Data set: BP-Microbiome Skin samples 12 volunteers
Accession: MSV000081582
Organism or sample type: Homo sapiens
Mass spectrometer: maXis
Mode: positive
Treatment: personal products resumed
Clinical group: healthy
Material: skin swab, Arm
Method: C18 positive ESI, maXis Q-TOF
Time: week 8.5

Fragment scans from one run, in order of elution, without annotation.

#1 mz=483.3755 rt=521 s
Dominant, over 60%:
351.201, 475.367, 474.862, 477.845
Major, 25 to 60%:
254.135, 177.116, 144.073, 166.096, 230.160, 164.099, 133.087, 97.099, 99.118, 210.131, 437.286, 340.203, 367.300, 340.716, 218.916, 221.133, 155.104, 173.136

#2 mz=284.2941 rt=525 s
Dominant, over 60%:
284.291
Major, 25 to 60%:
216.923, 91.057, 214.983
Minor, 5 to 25%:
142.953, 263.891, 257.172, 136.078, 80.951, 221.891, 237.167, 261.893, 279.909, 218.877, 238.897, 218.916, 280.898, 233.939

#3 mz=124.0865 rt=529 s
Dominant, over 60%:
124.087
Minor, 5 to 25%:
83.876

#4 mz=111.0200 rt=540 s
Dominant, over 60%:
107.016, 106.012
Major, 25 to 60%:
92.105

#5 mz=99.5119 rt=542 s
Dominant, over 60%:
89.003

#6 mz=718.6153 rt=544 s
Dominant, over 60%:
718.614, 283.261, 282.247
Major, 25 to 60%:
253.219, 269.247, 157.123, 716.652, 415.232, 715.522, 117.089, 402.761, 90.060, 182.896, 255.241, 716.558, 468.810, 90.977, 351.241, 307.263, 562.380, 311.292, 614.630

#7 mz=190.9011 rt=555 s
Dominant, over 60%:
175.109, 87.980
Major, 25 to 60%:
190.902

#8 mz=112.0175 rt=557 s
Dominant, over 60%:
109.022, 97.009, 100.010

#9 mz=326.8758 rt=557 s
Dominant, over 60%:
158.960
Major, 25 to 60%:
90.979, 281.901, 134.981, 261.893, 202.873
Minor, 5 to 25%:
325.140, 279.896, 126.962, 210.890, 190.899, 259.797, 213.005, 215.888, 223.110, 256.892, 286.921, 251.908, 233.903, 307.199

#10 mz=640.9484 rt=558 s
Dominant, over 60%:
640.948, 638.467
Major, 25 to 60%:
173.153, 115.112, 637.965, 243.176, 272.196, 630.454
Minor, 5 to 25%:
629.958, 214.156, 117.091, 159.136, 301.721, 101.097, 185.136, 638.088, 231.194, 638.977, 214.186, 255.066, 205.146, 301.753

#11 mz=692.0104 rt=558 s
Dominant, over 60%:
283.265
Major, 25 to 60%:
352.802, 689.533, 443.256, 190.899, 208.912, 321.868, 337.267, 460.237, 670.281, 294.210
Minor, 5 to 25%:
281.248, 81.030, 123.046, 178.872, 87.046, 119.087, 166.086, 551.309, 689.011, 101.093, 244.899

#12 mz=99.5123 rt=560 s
Dominant, over 60%:
99.514, 98.007

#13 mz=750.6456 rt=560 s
Dominant, over 60%:
283.262, 750.645
Major, 25 to 60%:
269.247, 255.230, 284.272
Minor, 5 to 25%:
89.061, 748.528, 309.280, 747.526, 747.568, 748.664, 299.258, 117.090, 221.142, 131.067, 580.294, 284.814, 309.192, 206.134, 297.289, 615.449, 369.383

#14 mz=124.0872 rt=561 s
Dominant, over 60%:
124.087
Minor, 5 to 25%:
115.024

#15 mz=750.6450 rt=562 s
Dominant, over 60%:
750.641, 283.262, 269.246
Major, 25 to 60%:
255.231
Minor, 5 to 25%:
342.779, 748.021, 748.589, 146.098, 596.369, 158.092, 284.267, 746.710, 728.515, 462.273, 748.987, 639.449, 116.073, 636.396, 306.808, 377.230, 385.175, 119.085

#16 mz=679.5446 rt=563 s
Dominant, over 60%:
679.543
Minor, 5 to 25%:
208.911, 296.269, 165.117, 175.129, 258.059, 676.455, 90.975, 255.232, 356.788, 227.193, 125.101, 233.174, 544.857, 677.559, 498.678, 283.288, 677.629, 296.909, 118.093, 269.253, 294.281

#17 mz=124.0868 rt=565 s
Dominant, over 60%:
124.087
Trace, up to 5%:
117.041

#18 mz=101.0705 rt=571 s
Dominant, over 60%:
101.070
Major, 25 to 60%:
101.119, 101.273, 101.187

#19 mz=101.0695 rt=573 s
Dominant, over 60%:
101.071
Major, 25 to 60%:
100.088

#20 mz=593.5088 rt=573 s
Dominant, over 60%:
593.517
Major, 25 to 60%:
590.396, 250.056, 591.948, 591.602, 226.948, 269.240, 90.975, 591.475, 211.199, 375.194, 262.263, 250.911, 430.496, 391.880, 292.310, 477.350, 591.080, 190.907, 243.935, 591.897, 547.804

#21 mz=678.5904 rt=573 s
Dominant, over 60%:
678.594, 676.606, 401.812
Major, 25 to 60%:
297.285, 645.198, 281.258, 90.979, 639.298, 352.812, 284.809, 185.137, 208.914, 435.289, 84.914, 336.934, 551.326, 270.073, 337.095, 257.243, 368.921, 453.045, 117.108

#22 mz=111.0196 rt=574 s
Dominant, over 60%:
97.011

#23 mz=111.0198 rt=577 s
Dominant, over 60%:
109.017

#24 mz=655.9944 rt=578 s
Dominant, over 60%:
173.153
Major, 25 to 60%:
214.155, 175.132, 269.720, 185.132, 243.179
Minor, 5 to 25%:
233.172, 101.096, 115.113, 231.191, 289.237, 544.394, 117.090, 311.212, 485.336, 371.241, 273.195, 653.483, 246.204, 270.246, 461.799, 652.804

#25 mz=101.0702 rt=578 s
Dominant, over 60%:
101.073
Major, 25 to 60%:
100.510
Minor, 5 to 25%:
100.945

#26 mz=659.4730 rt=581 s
Dominant, over 60%:
173.154, 115.113
Major, 25 to 60%:
233.171, 185.134
Minor, 5 to 25%:
656.505, 234.178, 282.249, 175.136, 283.260, 231.196, 102.099, 272.199, 301.213, 188.990, 269.250, 81.031, 270.704, 312.215, 214.152, 309.272, 176.141, 270.217

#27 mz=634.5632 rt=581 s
Dominant, over 60%:
255.230, 634.565, 227.201
Major, 25 to 60%:
283.258, 256.235, 281.243, 320.856, 239.103, 158.968, 463.341, 329.051, 281.305, 254.968, 267.228, 360.863, 459.793
Minor, 5 to 25%:
190.197, 616.534, 328.968, 515.727, 226.952, 597.443

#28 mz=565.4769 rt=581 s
Dominant, over 60%:
565.478
Minor, 5 to 25%:
158.964, 80.947, 226.954, 356.023, 196.864, 181.088, 310.304, 227.949, 217.970, 427.856, 362.920, 90.974, 362.799, 563.682, 453.857, 500.714, 159.964, 264.263, 200.102, 378.320, 430.925

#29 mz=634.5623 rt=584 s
Dominant, over 60%:
634.554, 255.229
Major, 25 to 60%:
227.199, 301.227, 190.904, 309.247, 291.229, 95.084, 107.968, 407.233, 469.382, 632.785, 267.231, 311.190, 242.890, 364.911, 302.180, 497.773, 282.239, 391.344, 233.845, 294.933

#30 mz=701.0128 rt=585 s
Dominant, over 60%:
698.987, 698.482, 255.230
Major, 25 to 60%:
698.550, 701.016, 699.494, 226.952
Minor, 5 to 25%:
158.970, 380.275, 172.002, 133.089, 697.369, 329.188, 563.889, 90.975, 334.897, 257.233, 111.069, 316.926, 362.848, 456.865, 309.276

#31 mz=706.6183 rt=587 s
Dominant, over 60%:
283.265, 704.610
Major, 25 to 60%:
706.619, 704.498, 703.498, 269.246, 281.248, 270.308, 255.237, 184.894, 285.811, 147.070, 113.101, 282.250, 90.976, 516.680, 662.783, 165.961
Minor, 5 to 25%:
333.157, 683.954, 166.127, 225.184

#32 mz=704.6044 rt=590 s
Dominant, over 60%:
281.249
Major, 25 to 60%:
701.519, 205.198, 704.605, 269.250, 99.078, 255.231, 283.267, 270.245, 309.282, 267.238, 256.234, 133.083, 253.217, 669.479, 302.824, 347.240, 702.537, 226.956
Minor, 5 to 25%:
702.586, 156.138, 701.002

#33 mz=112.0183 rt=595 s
Dominant, over 60%:
99.005, 92.947, 106.014
Major, 25 to 60%:
98.961
Minor, 5 to 25%:
109.096

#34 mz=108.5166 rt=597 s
Dominant, over 60%:
98.015, 108.515
Major, 25 to 60%:
98.513, 100.436, 99.512, 99.666
Minor, 5 to 25%:
86.505

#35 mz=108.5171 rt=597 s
Dominant, over 60%:
98.013
Minor, 5 to 25%:
100.012, 106.017, 96.009, 78.000, 95.012, 88.002, 104.036, 89.962
Trace, up to 5%:
90.945, 100.933, 97.050, 93.100, 98.874, 99.980, 98.926, 98.057

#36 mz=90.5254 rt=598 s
Dominant, over 60%:
88.023
Major, 25 to 60%:
79.018
Minor, 5 to 25%:
88.004, 89.001
Trace, up to 5%:
89.022, 79.055, 84.104

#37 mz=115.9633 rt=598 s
Dominant, over 60%:
115.962
Minor, 5 to 25%:
92.945

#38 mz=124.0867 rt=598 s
Dominant, over 60%:
124.089
Major, 25 to 60%:
100.032, 84.956, 105.001, 106.917, 89.025, 109.035, 88.021, 102.970, 105.951, 114.024, 101.033, 106.976
Minor, 5 to 25%:
88.952, 106.999, 91.044, 90.037, 110.091

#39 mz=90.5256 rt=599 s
Dominant, over 60%:
88.024
Major, 25 to 60%:
79.018
Minor, 5 to 25%:
80.034, 78.939, 83.986
Trace, up to 5%:
87.993

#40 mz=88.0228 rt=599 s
Dominant, over 60%:
88.019, 79.519

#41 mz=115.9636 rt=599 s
Dominant, over 60%:
95.044
Major, 25 to 60%:
97.989, 115.963, 94.011, 110.141

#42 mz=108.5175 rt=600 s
Dominant, over 60%:
87.003, 96.009, 98.015
Major, 25 to 60%:
90.947
Minor, 5 to 25%:
105.015, 99.011, 86.006, 81.030, 84.004, 88.021, 89.941, 97.026, 107.017, 96.952, 93.104, 100.088, 97.007, 95.008, 88.950, 91.949, 106.890, 99.112

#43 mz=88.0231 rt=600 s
Dominant, over 60%:
88.023, 86.007
Major, 25 to 60%:
79.011
